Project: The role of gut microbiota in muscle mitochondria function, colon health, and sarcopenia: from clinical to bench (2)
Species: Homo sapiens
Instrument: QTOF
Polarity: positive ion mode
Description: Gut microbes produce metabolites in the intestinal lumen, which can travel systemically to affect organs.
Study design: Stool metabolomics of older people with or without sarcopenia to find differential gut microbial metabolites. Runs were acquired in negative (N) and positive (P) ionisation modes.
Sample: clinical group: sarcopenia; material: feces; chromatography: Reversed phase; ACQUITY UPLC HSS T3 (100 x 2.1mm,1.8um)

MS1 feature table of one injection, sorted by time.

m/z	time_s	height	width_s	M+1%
110.1	220	9.0e2	3	-
361.1	220	8.1e2	2	-
155.1	220	5.3e2	8	-
378.1	220	3.0e2	3	-
214.1	221	1.6e3	3	-
137.1	221	2.8e2	8	-
211.1	221	9.8e2	7	-
286.2	221	2.8e2	3	-
412.1	221	2.8e2	2	-
265.1	222	1.3e3	4	-
127.1	222	4.0e2	4	-
225.1	222	1.1e3	24	-
253.1	222	4.5e2	32	-
243.1	222	4.1e2	5	-
241.1	223	7.5e2	18	-
165.1	223	5.9e2	13	-
297.2	223	4.5e2	5	-
94.0	223	4.2e2	40	-
169.1	223	4.0e2	8	-
119.1	223	3.5e2	3	-
71.0	223	3.1e2	4	-
520.3	223	2.9e2	5	-
239.1	223	9.3e2	40	-
179.1	223	5.7e2	46	-
199.1	223	5.0e2	27	-
91.1	223	3.8e2	22	-
293.1	223	3.8e2	14	-
111.1	223	3.2e2	4	-
613.3	224	1.0e3	3	-
181.1	224	7.8e2	6	-
98.1	224	6.2e2	2	-
155.1	224	5.6e2	6	-
421.1	224	4.6e2	2	-
205.1	224	4.3e2	52	-
232.0	224	3.2e2	3	-
85.0	224	3.1e2	5	-
359.2	224	4.1e2	5	-
383.2	224	3.2e2	4	-
181.0	225	1.6e3	131	-
223.1	225	1.0e3	34	-
